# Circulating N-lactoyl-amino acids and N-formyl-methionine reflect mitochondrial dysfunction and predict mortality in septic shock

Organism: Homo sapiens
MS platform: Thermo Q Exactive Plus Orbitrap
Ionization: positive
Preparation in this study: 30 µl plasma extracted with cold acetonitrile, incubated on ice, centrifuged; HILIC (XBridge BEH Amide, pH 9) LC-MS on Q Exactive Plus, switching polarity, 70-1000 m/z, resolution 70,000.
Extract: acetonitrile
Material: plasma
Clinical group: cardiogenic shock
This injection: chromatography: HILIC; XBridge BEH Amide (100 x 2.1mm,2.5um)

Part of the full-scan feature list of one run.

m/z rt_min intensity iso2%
321.181 3.62 2.7e5 -
454.293 3.62 1.8e5 -
219.076 3.62 1.4e5 -
468.223 3.62 1.0e5 -
83.049 3.62 8.8e4 -
257.227 3.62 8.8e4 -
167.091 3.62 8.6e4 -
95.024 3.62 5.4e4 -
149.023 3.64 8.1e5 -
478.197 3.64 4.9e5 -
389.056 3.64 4.6e5 -
449.337 3.64 3.3e5 -
143.107 3.64 2.9e5 -
147.065 3.64 2.8e5 -
207.149 3.64 2.5e5 -
344.041 3.64 2.5e5 -
167.034 3.64 2.3e5 -
226.107 3.64 2.1e5 -
369.129 3.64 2.0e5 -
597.364 3.64 1.7e5 -
129.055 3.64 1.5e5 -
225.123 3.64 1.2e5 -
111.044 3.64 1.2e5 -
335.160 3.64 1.0e5 -
365.550 3.64 7.3e4 -
488.307 3.64 5.8e4 -
271.227 3.64 5.8e4 -
544.312 3.66 5.2e5 -
301.060 3.66 4.5e5 -
181.038 3.66 3.2e5 -
653.354 3.66 2.1e5 -
124.039 3.66 1.9e5 -
150.055 3.66 1.5e5 -
645.733 3.66 1.5e5 -
659.740 3.66 1.4e5 -
301.139 3.66 1.2e5 -
230.046 3.66 1.1e5 -
873.075 3.66 1.1e5 71
504.208 3.66 1.1e5 -
656.069 3.66 9.6e4 -
148.043 3.66 9.0e4 -
90.055 3.66 8.5e4 -
88.063 3.66 7.5e4 -
417.555 3.66 6.9e4 -
674.749 3.66 6.8e4 -
443.057 3.66 6.4e4 -
339.192 3.66 5.3e4 -
207.113 3.66 5.0e4 -
499.057 3.68 1.2e6 -
342.044 3.68 1.1e6 -
391.053 3.68 1.1e6 -
129.066 3.68 1.1e6 -
393.050 3.68 9.5e5 -
177.044 3.68 9.4e5 -
247.108 3.68 9.2e5 -
497.060 3.68 9.2e5 -
501.054 3.68 9.1e5 -
179.041 3.68 9.1e5 -
147.076 3.68 9.1e5 -
304.129 3.68 7.8e5 -
285.047 3.68 7.4e5 -
442.060 3.68 7.2e5 -
136.076 3.68 6.0e5 -
595.349 3.68 5.7e5 -
450.048 3.68 5.6e5 -
552.060 3.68 5.5e5 -
707.076 3.68 5.4e5 -
287.044 3.68 5.3e5 -
395.047 3.68 5.0e5 -
283.050 3.68 4.8e5 -
412.306 3.68 4.8e5 -
553.059 3.68 4.7e5 -
503.051 3.68 4.6e5 -
554.057 3.68 4.6e5 39
266.116 3.68 4.4e5 -
158.154 3.68 4.4e5 -
319.165 3.68 4.3e5 -
721.055 3.68 4.1e5 -
495.062 3.68 3.1e5 -
79.228 3.68 3.1e5 -
550.062 3.68 2.8e5 -
170.045 3.68 2.7e5 -
171.076 3.68 2.6e5 -
83.060 3.68 2.6e5 -
551.062 3.68 2.5e5 -
76.039 3.68 2.5e5 -
101.071 3.68 2.2e5 -
79.006 3.68 2.2e5 -
605.062 3.68 2.2e5 -
607.059 3.68 2.1e5 -
79.450 3.68 2.1e5 -
658.066 3.68 2.0e5 -
323.171 3.68 1.7e5 -
92.057 3.68 1.7e5 -
383.331 3.68 1.7e5 -
630.420 3.68 1.7e5 -
134.060 3.68 1.6e5 -
339.048 3.68 1.6e5 -
397.044 3.68 1.6e5 -
289.041 3.68 1.6e5 -
505.048 3.68 1.5e5 -
232.043 3.68 1.5e5 -
609.055 3.68 1.5e5 -
219.113 3.68 1.5e5 -
98.060 3.68 1.4e5 -
447.051 3.68 1.4e5 -
662.060 3.68 1.4e5 -
464.192 3.68 1.4e5 -
158.081 3.68 1.3e5 -
452.045 3.68 1.2e5 -
603.064 3.68 1.2e5 -
649.323 3.68 1.2e5 -
445.054 3.68 1.2e5 -
95.013 3.68 1.1e5 -
78.784 3.68 1.1e5 -
530.332 3.68 1.1e5 -
79.672 3.68 1.1e5 -
337.051 3.68 1.1e5 -
141.066 3.68 1.1e5 -
419.552 3.68 1.0e5 -
657.313 3.68 9.7e4 -
871.077 3.68 8.9e4 -
723.052 3.68 8.8e4 -
211.060 3.68 7.7e4 -
312.547 3.68 7.7e4 -
141.999 3.68 7.5e4 -
311.548 3.68 7.4e4 -
234.041 3.68 7.0e4 -
118.050 3.68 6.7e4 -
613.282 3.68 6.4e4 -
309.144 3.68 6.4e4 -
449.048 3.68 5.7e4 -
71.037 3.68 5.5e4 -
71.060 3.68 5.4e4 -
548.066 3.68 5.4e4 -
148.039 3.68 5.4e4 -
93.065 3.68 5.3e4 -
145.061 3.68 5.2e4 -
959.081 3.68 4.8e4 -
456.332 3.70 9.4e5 -
88.087 3.70 6.2e5 -
144.066 3.70 5.8e5 -
302.123 3.70 5.6e5 -
601.219 3.70 4.9e5 35
127.050 3.70 4.8e5 -
651.339 3.70 3.7e5 -
224.092 3.70 3.0e5 -
114.055 3.70 2.9e5 -
395.170 3.70 2.6e5 -
126.022 3.70 2.3e5 -
159.076 3.70 2.1e5 -
313.085 3.70 2.1e5 -
128.046 3.70 1.9e5 -
377.159 3.70 1.9e5 -
240.102 3.70 1.8e5 -
591.317 3.70 1.7e5 -
256.155 3.70 1.7e5 -
217.107 3.70 1.7e5 -
370.064 3.70 1.6e5 -
166.086 3.70 1.6e5 -
181.072 3.70 1.2e5 -
113.107 3.70 1.2e5 -
167.107 3.70 1.2e5 -
108.081 3.70 1.0e5 -
341.045 3.70 9.6e4 -
168.033 3.70 9.5e4 -
205.065 3.70 7.6e4 -
184.097 3.70 7.3e4 -
131.082 3.70 7.1e4 -
109.101 3.70 6.7e4 -
137.060 3.70 6.2e4 -
81.070 3.70 6.0e4 -
154.050 3.70 5.8e4 -
178.086 3.70 5.8e4 -
153.066 3.70 5.7e4 -
141.018 3.70 5.5e4 -
173.081 3.70 5.3e4 -
185.117 3.70 5.2e4 -
259.050 3.72 1.1e6 -
188.128 3.72 5.0e5 -
204.087 3.72 3.5e5 -
142.123 3.72 3.0e5 -
262.111 3.72 3.0e5 -
203.049 3.72 3.0e5 -
303.134 3.72 2.5e5 -
157.061 3.72 2.3e5 -
236.095 3.72 2.1e5 -
160.097 3.72 1.9e5 -
170.970 3.72 1.9e5 -
186.076 3.72 1.8e5 -
190.107 3.72 1.7e5 -
214.107 3.72 1.7e5 -
337.176 3.72 1.4e5 -
153.091 3.72 1.4e5 -
172.097 3.72 1.4e5 -
199.083 3.72 1.3e5 -
138.055 3.72 1.2e5 -
135.080 3.72 1.1e5 -
500.285 3.72 8.7e4 -
164.038 3.72 8.1e4 -
95.086 3.72 8.0e4 -
127.075 3.72 7.1e4 -
146.081 3.72 6.5e4 -
196.097 3.72 6.2e4 -
689.425 3.72 5.7e4 -
139.075 3.72 5.6e4 -
113.060 3.74 1.1e6 -
417.166 3.74 9.6e5 -
153.041 3.74 8.8e5 -
169.061 3.74 6.9e5 -
182.048 3.74 5.8e5 -
255.098 3.74 4.0e5 -
206.085 3.74 3.8e5 -
307.165 3.74 2.4e5 -
445.595 3.74 1.9e5 -
144.982 3.74 1.2e5 -
238.107 3.74 1.0e5 -
282.134 3.74 9.6e4 -
390.139 3.74 8.8e4 -
351.253 3.74 6.8e4 -
271.092 3.76 8.1e5 -
315.232 3.76 2.0e5 -
230.102 3.76 1.6e5 -
229.155 3.76 1.2e5 -
128.107 3.76 8.5e4 -
340.196 3.76 8.0e4 -
102.066 3.76 7.7e4 -
126.055 3.76 6.7e4 -
123.055 3.76 5.1e4 -
175.071 3.78 8.8e5 -
497.051 3.78 3.8e5 71
430.295 3.78 2.6e5 -
85.028 3.78 2.5e5 -
150.113 3.78 2.5e5 -
483.343 3.78 1.8e5 -
202.028 3.78 1.8e5 -
454.316 3.78 1.5e5 -
176.128 3.78 6.4e4 -
237.149 3.78 6.4e4 -
258.082 3.78 5.9e4 -
219.138 3.78 5.4e4 -
328.212 3.78 5.0e4 -
146.980 3.78 4.9e4 -
131.058 3.78 4.9e4 -
122.081 3.80 1.1e6 -
254.220 3.80 3.8e5 -
301.118 3.80 3.4e5 -
305.150 3.80 2.5e5 -
112.076 3.80 1.6e5 -
256.224 3.80 1.5e5 -
187.097 3.80 1.3e5 -
285.083 3.80 9.9e4 -
620.373 3.80 8.0e4 -
633.255 3.80 7.2e4 -
393.223 3.80 6.8e4 -
286.140 3.80 5.0e4 -
450.176 3.80 5.0e4 -
466.316 3.82 7.8e5 5
244.066 3.82 4.6e5 -
100.112 3.82 4.1e5 -
299.139 3.82 3.9e5 -
383.112 3.82 3.2e5 -
448.306 3.82 2.8e5 -
180.102 3.82 2.0e5 -
128.071 3.82 1.9e5 -
275.106 3.82 1.9e5 -
649.724 3.82 1.7e5 -
642.384 3.82 1.5e5 -
186.113 3.82 1.4e5 -
412.285 3.82 1.4e5 -
635.049 3.82 1.2e5 -
251.075 3.82 1.1e5 -
243.069 3.82 1.1e5 -
440.174 3.82 1.0e5 -
189.069 3.82 9.0e4 -
252.125 3.82 8.5e4 -
388.074 3.82 7.9e4 -
221.092 3.82 7.4e4 -
155.070 3.82 7.0e4 -
616.405 3.82 6.7e4 -
277.209 3.82 6.6e4 -
482.193 3.82 6.5e4 -
605.697 3.82 5.8e4 -
154.086 3.82 5.0e4 -
80.948 3.84 6.7e5 -
118.065 3.84 4.4e5 -
337.143 3.84 3.1e5 -
100.022 3.84 2.9e5 -
484.244 3.84 2.8e5 -
664.399 3.84 2.3e5 -
528.316 3.84 2.2e5 -
96.922 3.84 2.0e5 -
302.196 3.84 1.8e5 -
387.326 3.84 1.8e5 -
89.035 3.84 1.2e5 -
408.180 3.84 1.2e5 -
274.119 3.84 1.2e5 -
599.379 3.84 1.1e5 -
251.128 3.84 1.0e5 -
335.124 3.84 8.2e4 -
488.298 3.84 8.2e4 -
198.862 3.84 8.2e4 -
256.821 3.84 7.5e4 -
138.907 3.84 7.1e4 -
229.118 3.84 7.1e4 -
345.003 3.84 6.4e4 -
203.081 3.84 6.3e4 -
312.155 3.84 6.2e4 -
180.087 3.84 6.1e4 -
364.142 3.84 5.7e4 -
475.171 3.84 5.4e4 -
655.297 3.84 5.2e4 -
254.824 3.84 5.0e4 -
257.226 3.86 1.2e6 -
125.096 3.86 1.0e6 -
161.117 3.86 9.5e5 -
269.138 3.86 8.2e5 -
298.115 3.86 6.3e5 -
269.088 3.86 5.6e5 -
326.160 3.86 5.0e5 -
166.072 3.86 4.0e5 -
360.069 3.86 3.8e5 -
346.064 3.86 3.2e5 -
97.101 3.86 2.9e5 -
82.945 3.86 2.6e5 -
291.122 3.86 2.5e5 -
167.034 3.86 1.8e5 -
535.288 3.86 1.5e5 -
107.086 3.86 1.5e5 -
225.062 3.86 1.4e5 -
646.417 3.86 1.2e5 -
249.021 3.86 1.1e5 -
188.092 3.86 1.0e5 -
196.865 3.86 8.7e4 -
83.086 3.86 8.7e4 -
170.081 3.86 7.5e4 -
343.006 3.86 7.1e4 -
98.919 3.86 6.7e4 -
123.085 3.86 6.4e4 -
142.061 3.86 6.0e4 -
140.904 3.86 5.1e4 -
354.191 3.88 8.9e5 -
347.089 3.88 3.6e5 -
367.187 3.88 3.4e5 -
287.100 3.88 1.3e5 -
310.165 3.88 8.8e4 -
781.996 3.88 7.9e4 -
340.176 3.88 7.6e4 -
173.129 3.88 7.5e4 -
288.119 3.88 6.1e4 -
148.097 3.90 9.1e5 -
430.317 3.90 7.2e5 -
431.181 3.90 5.2e5 -
446.167 3.90 3.8e5 -
168.066 3.90 3.7e5 -
723.101 3.90 3.5e5 -
708.426 3.90 2.9e5 -
693.750 3.90 2.7e5 -
291.070 3.90 2.1e5 -
125.071 3.90 1.6e5 -
482.229 3.90 1.0e5 -
206.150 3.90 9.9e4 -
812.043 3.90 9.6e4 -
307.044 3.90 8.5e4 -
320.097 3.90 8.4e4 -
274.165 3.90 8.1e4 -
486.187 3.90 7.4e4 -
88.022 3.90 5.4e4 -
665.403 3.90 5.3e4 -
569.098 3.90 5.1e4 -
621.042 3.90 5.0e4 -
410.096 3.92 4.9e5 -
737.776 3.92 3.0e5 -
752.452 3.92 2.8e5 -
432.078 3.92 2.4e5 -
679.075 3.92 2.1e5 -
263.103 3.92 1.5e5 -
376.270 3.92 1.4e5 -
134.027 3.92 1.2e5 -
426.070 3.92 1.2e5 -
219.084 3.92 1.1e5 -
98.071 3.92 7.9e4 -
152.071 3.94 2.3e5 -
767.796 3.94 2.1e5 -
568.349 3.94 1.3e5 -
665.743 3.94 1.1e5 -
680.753 3.94 1.1e5 -
753.455 3.94 1.1e5 -
323.160 3.94 1.1e5 -
590.860 3.94 1.1e5 -
313.101 3.94 8.0e4 -
326.197 3.94 7.8e4 -
300.181 3.94 6.4e4 -
651.067 3.94 6.2e4 -
569.350 3.94 6.2e4 -
208.118 3.94 5.3e4 -
695.094 3.97 1.2e5 -
754.949 3.97 1.2e5 -
162.113 3.97 7.1e4 -
158.118 3.97 5.0e4 -
